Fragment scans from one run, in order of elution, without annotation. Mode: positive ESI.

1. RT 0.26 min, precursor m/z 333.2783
(333.281 1.000)|(331.265 0.981)|(329.121 0.118)|(312.194 0.095)|(265.157 0.133)|(250.979 0.095)|(247.029 0.137)|(199.059 0.103)|(184.077 0.106)|(149.132 0.129)|
(137.133 0.103)|(105.038 0.125)|(93.082 0.129)|(85.106 0.160)

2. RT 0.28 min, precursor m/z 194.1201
(194.120 1.000)|(192.133 0.038)|(177.004 0.015)|(167.143 0.015)|(167.029 0.026)|(164.986 0.020)|(153.840 0.014)|(136.051 0.032)|(135.045 0.374)|(134.975 0.016)|
(132.957 0.014)|(126.027 0.019)|(98.977 0.021)|(93.072 0.015)

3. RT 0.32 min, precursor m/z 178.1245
(178.125 1.000)|(167.016 0.406)|(153.033 0.094)|(150.013 0.121)|(149.012 0.188)|(145.049 0.090)|(134.978 0.098)|(131.000 0.219)|(127.002 0.125)|(121.011 0.082)|
(116.986 0.207)|(102.949 0.117)|(99.002 0.102)|(84.958 0.152)

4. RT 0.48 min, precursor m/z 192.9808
(192.982 1.000)|(183.128 0.068)|(177.011 0.060)|(174.996 0.097)|(174.981 0.105)|(164.987 0.220)|(155.026 0.049)|(151.034 0.056)|(148.995 0.241)|(137.013 0.051)|
(131.041 0.051)|(127.119 0.056)|(125.018 0.088)|(104.044 0.053)

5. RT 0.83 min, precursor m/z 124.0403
(124.041 1.000)|(84.958 0.124)|(83.013 0.040)|(78.034 0.050)

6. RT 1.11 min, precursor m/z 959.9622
(959.961 1.000)|(873.036 0.076)|(819.978 0.055)|(802.862 0.071)|(801.363 0.052)|(785.441 0.050)|(710.532 0.055)|(694.526 0.071)|(689.225 0.062)|(671.770 0.066)|
(607.030 0.064)|(603.289 0.066)|(321.946 0.047)|(314.975 0.064)

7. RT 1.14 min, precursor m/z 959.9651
(959.968 1.000)|(957.980 0.294)|(922.023 0.093)|(887.314 0.076)|(868.614 0.097)|(771.096 0.076)|(736.710 0.114)|(708.096 0.080)|(693.965 0.073)|(675.373 0.118)|
(581.766 0.076)|(475.138 0.083)|(465.985 0.104)|(115.030 0.093)

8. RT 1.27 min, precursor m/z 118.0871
(118.086 1.000)|(98.979 0.128)

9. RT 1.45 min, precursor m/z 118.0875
(118.088 1.000)|(105.537 0.090)

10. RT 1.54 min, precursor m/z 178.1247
(178.125 1.000)|(162.093 0.033)|(155.031 0.133)|(154.938 0.036)|(149.015 0.075)|(148.995 0.140)|(131.001 0.118)|(119.049 0.155)|(81.070 0.053)

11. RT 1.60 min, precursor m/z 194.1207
(194.120 1.000)|(184.119 0.040)|(174.983 0.027)|(172.993 0.038)|(171.994 0.048)|(170.984 0.038)|(167.146 0.025)|(167.025 0.032)|(164.986 0.124)|(159.050 0.032)|
(137.059 0.040)|(136.048 0.067)|(135.044 0.382)|(95.087 0.090)

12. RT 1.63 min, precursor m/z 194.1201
(194.120 1.000)|(192.130 0.037)|(190.008 0.040)|(189.011 0.037)|(185.996 0.041)|(172.004 0.038)|(148.991 0.035)|(135.047 0.332)|(132.959 0.034)|(107.049 0.035)|
(93.075 0.051)|(91.052 0.043)|(89.056 0.047)|(82.073 0.040)

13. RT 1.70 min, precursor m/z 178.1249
(178.124 1.000)|(149.011 0.047)|(147.082 0.023)|(146.964 0.013)|(143.941 0.023)|(139.016 0.014)|(131.002 0.076)|(120.051 0.035)|(119.048 0.102)|(119.031 0.021)|
(116.986 0.022)|(112.993 0.019)|(84.959 0.021)

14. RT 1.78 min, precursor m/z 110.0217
(98.017 0.558)|(96.008 1.000)|(93.023 0.721)|(87.003 0.918)|(83.996 0.459)

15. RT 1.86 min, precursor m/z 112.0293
(112.029 1.000)|(106.017 0.146)|(97.011 0.197)|(96.007 0.157)|(92.988 0.086)|(90.950 0.111)|(88.004 0.364)

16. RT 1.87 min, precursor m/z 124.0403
(124.042 1.000)|(96.048 0.045)

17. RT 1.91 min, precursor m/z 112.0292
(112.030 1.000)|(100.021 0.152)|(99.020 0.075)|(93.021 0.190)|(88.019 0.090)|(85.018 0.082)|(84.014 0.082)|(79.018 0.080)

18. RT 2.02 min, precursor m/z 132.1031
(132.104 1.000)|(116.052 0.066)|(112.028 0.088)|(87.010 0.044)|(86.096 0.802)

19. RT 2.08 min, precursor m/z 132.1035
(132.103 0.841)|(129.024 0.096)|(121.029 0.076)|(113.966 0.052)|(87.097 0.096)|(86.095 1.000)

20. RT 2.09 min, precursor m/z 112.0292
(112.028 1.000)|(99.025 0.108)|(93.021 0.271)|(79.019 0.194)

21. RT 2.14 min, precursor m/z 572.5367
(565.957 0.132)|(547.022 0.132)|(543.502 0.128)|(528.500 0.214)|(526.999 0.389)|(526.514 1.000)|(494.020 0.125)|(479.259 0.125)|(376.109 0.171)|(347.041 0.117)|
(320.990 0.109)|(261.070 0.097)|(149.011 0.198)|(130.998 0.117)

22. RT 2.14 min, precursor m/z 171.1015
(171.102 1.000)|(167.948 0.088)|(161.057 0.189)|(151.110 0.127)|(150.018 0.123)|(149.012 0.105)|(137.962 0.118)|(130.011 0.189)|(121.011 0.175)|(111.053 0.105)|
(111.020 0.101)|(108.913 0.092)|(105.035 0.105)|(88.953 0.088)

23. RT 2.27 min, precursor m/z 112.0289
(112.029 1.000)|(106.013 0.057)|(99.017 0.115)|(98.974 0.050)|(93.020 0.308)|(90.946 0.097)|(89.015 0.093)|(88.005 0.115)|(84.013 0.204)|(75.011 0.133)

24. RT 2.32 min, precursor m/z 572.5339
(535.513 0.173)|(527.226 0.097)|(527.016 0.122)|(526.509 1.000)|(482.076 0.112)|(447.142 0.100)|(442.479 0.152)|(339.221 0.091)|(337.209 0.213)|(257.011 0.128)|
(247.936 0.134)|(215.096 0.091)|(211.066 0.094)|(131.004 0.091)

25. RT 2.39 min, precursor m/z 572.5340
(537.006 0.158)|(527.008 0.298)|(526.514 1.000)|(526.414 0.151)|(460.988 0.106)|(451.490 0.147)|(435.870 0.113)|(321.211 0.136)|(252.989 0.117)|(216.988 0.136)|
(153.010 0.109)|(149.954 0.109)|(130.998 0.143)|(112.993 0.200)

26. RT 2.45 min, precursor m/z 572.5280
(540.531 0.110)|(528.513 0.107)|(527.014 0.448)|(526.504 1.000)|(504.986 0.103)|(480.196 0.110)|(449.254 0.107)|(442.494 0.124)|(441.232 0.145)|(322.054 0.100)|
(284.953 0.103)|(210.928 0.107)|(149.014 0.245)|(131.004 0.117)

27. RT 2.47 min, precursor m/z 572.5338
(565.958 0.087)|(553.113 0.065)|(536.028 0.076)|(527.524 0.054)|(527.004 0.238)|(526.504 1.000)|(526.156 0.067)|(421.104 0.054)|(332.971 0.063)|(294.129 0.063)|
(282.127 0.054)|(207.940 0.054)|(132.009 0.052)|(131.005 0.076)

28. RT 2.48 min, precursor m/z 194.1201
(194.121 1.000)|(189.037 0.093)|(184.128 0.076)|(177.010 0.076)|(175.155 0.065)|(164.986 0.152)|(153.948 0.067)|(145.067 0.073)|(137.059 0.076)|(135.043 0.205)|
(133.083 0.065)|(131.002 0.065)|(120.081 0.062)|(116.964 0.118)

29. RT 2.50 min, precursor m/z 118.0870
(118.087 1.000)|(112.991 0.070)

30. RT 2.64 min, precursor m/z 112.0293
(112.028 1.000)|(107.026 0.052)|(102.027 0.064)|(99.019 0.194)|(93.022 0.180)|(84.016 0.173)

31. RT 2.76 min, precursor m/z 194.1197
(194.120 1.000)|(182.121 0.075)|(170.958 0.085)|(170.035 0.042)|(164.986 0.130)|(156.050 0.088)|(148.988 0.085)|(139.025 0.075)|(136.070 0.062)|(133.089 0.078)|
(132.961 0.075)|(99.986 0.055)|(83.019 0.081)

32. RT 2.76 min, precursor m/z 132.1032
(132.104 0.970)|(122.019 0.065)|(121.008 0.039)|(112.030 0.095)|(86.097 1.000)

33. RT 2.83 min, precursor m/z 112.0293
(112.030 1.000)|(101.946 0.107)|(99.881 0.088)|(99.019 0.391)|(98.018 0.146)|(97.031 0.111)|(93.021 0.303)|(90.948 0.356)|(90.015 0.123)|(88.003 0.103)|
(85.013 0.134)|(84.017 0.161)|(80.957 0.077)|(79.018 0.069)

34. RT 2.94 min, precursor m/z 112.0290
(112.028 1.000)|(102.026 0.048)|(100.012 0.052)|(97.030 0.044)|(93.020 0.138)|(90.020 0.071)|(84.015 0.086)

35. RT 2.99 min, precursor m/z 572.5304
(543.508 0.243)|(527.014 0.699)|(526.507 1.000)|(523.803 0.127)|(485.849 0.151)|(421.054 0.124)|(346.418 0.147)|(341.937 0.135)|(338.218 0.158)|(202.981 0.139)|
(167.024 0.151)|(149.015 0.290)|(131.001 0.440)|(112.982 0.135)

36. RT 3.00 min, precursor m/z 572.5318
(547.012 0.147)|(527.510 0.139)|(527.010 0.410)|(526.507 1.000)|(482.900 0.112)|(463.146 0.094)|(352.161 0.109)|(329.200 0.094)|(291.094 0.091)|(177.022 0.094)|
(169.108 0.083)|(167.024 0.147)|(153.006 0.086)|(131.001 0.086)

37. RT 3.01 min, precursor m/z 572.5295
(565.535 0.080)|(535.513 0.070)|(527.504 0.106)|(527.016 0.080)|(526.509 1.000)|(526.440 0.080)|(484.116 0.070)|(477.014 0.068)|(454.940 0.070)|(425.735 0.068)|
(337.199 0.068)|(245.944 0.066)|(149.009 0.175)|(131.005 0.068)

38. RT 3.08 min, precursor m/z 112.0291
(112.028 1.000)|(104.103 0.042)|(100.946 0.102)|(99.022 0.113)|(98.006 0.081)|(97.986 0.060)|(97.030 0.125)|(97.010 0.075)|(93.020 0.110)|(93.010 0.104)|
(90.943 0.075)|(84.014 0.167)

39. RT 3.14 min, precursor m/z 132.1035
(132.103 1.000)|(120.030 0.053)|(119.019 0.064)|(115.944 0.044)|(113.963 0.081)|(112.025 0.063)|(104.907 0.033)|(89.000 0.053)|(86.096 0.744)

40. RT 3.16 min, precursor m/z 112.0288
(112.028 1.000)|(106.027 0.076)|(103.026 0.091)|(100.994 0.064)|(100.011 0.029)|(99.021 0.235)|(97.030 0.074)|(97.011 0.056)|(93.021 0.302)|(88.024 0.066)|
(85.016 0.076)|(85.003 0.069)

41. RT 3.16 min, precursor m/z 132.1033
(132.104 0.538)|(121.988 0.090)|(120.023 0.052)|(112.996 0.090)|(112.030 0.150)|(86.097 1.000)

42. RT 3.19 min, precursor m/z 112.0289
(112.029 1.000)|(110.028 0.094)|(108.025 0.106)|(103.023 0.079)|(99.021 0.332)|(93.022 0.532)|(90.949 0.062)|(88.949 0.065)|(88.022 0.174)|(88.006 0.106)|
(84.015 0.035)|(82.981 0.076)|(81.012 0.118)

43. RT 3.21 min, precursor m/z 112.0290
(112.029 1.000)|(104.985 0.083)|(100.032 0.105)|(100.014 0.120)|(99.020 0.286)|(93.020 0.380)|(84.018 0.370)

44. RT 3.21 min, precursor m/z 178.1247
(178.125 1.000)|(175.017 0.171)|(167.030 0.217)|(155.031 0.125)|(151.027 0.106)|(149.015 0.190)|(135.910 0.091)|(131.003 0.190)|(128.952 0.099)|(119.049 0.190)

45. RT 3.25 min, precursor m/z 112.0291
(112.030 1.000)|(103.022 0.071)|(99.020 0.167)|(98.003 0.069)|(97.009 0.076)|(93.019 0.241)|(84.013 0.046)|(75.009 0.190)

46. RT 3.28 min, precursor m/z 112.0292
(112.029 1.000)|(100.988 0.064)|(100.015 0.045)|(99.020 0.183)|(97.027 0.066)|(93.021 0.058)

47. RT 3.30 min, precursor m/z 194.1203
(194.118 1.000)|(192.127 0.097)|(167.023 0.086)|(166.124 0.066)|(164.988 0.074)|(151.142 0.086)|(142.974 0.066)|(135.047 0.253)|(127.997 0.070)|(113.965 0.097)|
(112.996 0.187)

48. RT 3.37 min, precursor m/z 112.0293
(112.029 1.000)|(110.016 0.050)|(99.021 0.099)|(98.020 0.048)|(97.031 0.046)|(93.021 0.248)|(88.006 0.044)|(84.017 0.077)

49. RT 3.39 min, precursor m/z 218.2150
(218.214 1.000)|(202.136 0.079)|(195.014 0.061)|(193.002 0.056)|(177.010 0.144)|(167.030 0.047)|(159.089 0.054)|(134.999 0.054)|(134.011 0.056)|(132.903 0.038)|
(131.977 0.034)|(128.988 0.056)|(125.098 0.061)|(97.102 0.058)

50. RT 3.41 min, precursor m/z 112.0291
(112.029 1.000)|(109.018 0.055)|(108.959 0.048)|(103.041 0.050)|(99.021 0.092)|(97.991 0.048)|(97.028 0.066)|(93.019 0.101)

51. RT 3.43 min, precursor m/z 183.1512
(183.154 1.000)|(177.982 0.271)|(161.971 0.082)|(159.972 0.627)|(159.944 0.082)|(157.144 0.177)|(156.141 0.850)|(145.053 0.069)|(141.962 0.108)|(134.941 0.095)|
(131.975 0.072)|(113.956 0.078)|(97.967 0.056)|(84.958 0.098)

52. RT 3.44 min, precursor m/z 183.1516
(183.152 0.771)|(177.979 0.065)|(164.978 0.068)|(159.974 0.141)|(158.015 0.076)|(157.142 0.143)|(156.139 1.000)|(141.961 0.278)|(140.976 0.049)|(131.968 0.049)|
(120.924 0.089)|(113.964 0.073)|(112.028 0.084)|(97.969 0.178)

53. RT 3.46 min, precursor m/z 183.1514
(183.150 1.000)|(179.115 0.071)|(177.979 0.140)|(173.061 0.094)|(166.958 0.094)|(159.974 0.151)|(158.971 0.083)|(156.141 0.806)|(141.960 0.420)|(140.947 0.083)|
(139.109 0.074)|(116.992 0.089)|(112.022 0.069)|(97.967 0.069)

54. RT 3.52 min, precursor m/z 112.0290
(112.028 1.000)|(106.029 0.038)|(102.026 0.067)|(100.892 0.028)|(100.014 0.065)|(99.017 0.143)|(97.010 0.062)|(93.020 0.194)|(88.006 0.024)

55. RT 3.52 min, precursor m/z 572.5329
(535.521 0.059)|(527.009 0.290)|(526.506 1.000)|(479.957 0.051)|(478.726 0.061)|(433.952 0.051)|(383.131 0.069)|(349.038 0.065)|(300.143 0.088)|(277.038 0.078)|
(249.119 0.051)|(247.934 0.149)|(131.002 0.177)|(112.989 0.059)

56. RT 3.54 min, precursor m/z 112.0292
(112.029 1.000)|(110.027 0.089)|(102.032 0.137)|(101.011 0.118)|(100.013 0.046)|(99.024 0.099)|(98.987 0.078)|(97.019 0.059)|(93.019 0.198)|(84.018 0.075)|
(75.008 0.075)

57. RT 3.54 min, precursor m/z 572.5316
(565.958 0.111)|(557.999 0.083)|(527.005 0.156)|(526.509 1.000)|(510.708 0.083)|(459.027 0.114)|(442.346 0.139)|(434.764 0.086)|(395.480 0.089)|(339.232 0.144)|
(305.066 0.089)|(300.910 0.108)|(167.030 0.111)|(139.986 0.108)

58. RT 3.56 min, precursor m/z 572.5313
(547.029 0.115)|(527.512 0.120)|(527.012 0.202)|(526.509 1.000)|(525.628 0.112)|(492.928 0.066)|(480.209 0.066)|(451.486 0.166)|(321.935 0.082)|(295.154 0.071)|
(266.140 0.071)|(203.934 0.087)|(190.043 0.066)|(149.013 0.207)

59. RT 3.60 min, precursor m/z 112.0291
(112.029 1.000)|(99.021 0.108)|(98.020 0.054)|(98.001 0.082)|(97.007 0.101)|(93.022 0.064)|(88.008 0.095)|(84.015 0.082)|(75.006 0.034)

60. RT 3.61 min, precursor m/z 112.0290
(112.030 1.000)|(108.961 0.032)|(107.018 0.069)|(103.026 0.051)|(101.032 0.075)|(100.033 0.051)|(99.020 0.149)|(97.030 0.063)|(93.022 0.479)|(92.923 0.089)|
(90.948 0.051)|(88.024 0.049)|(87.983 0.101)|(84.016 0.194)

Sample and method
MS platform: maXis
This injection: run type: blank
Dataset: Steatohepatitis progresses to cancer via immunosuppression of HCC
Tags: HCC, NAFLD, NASH
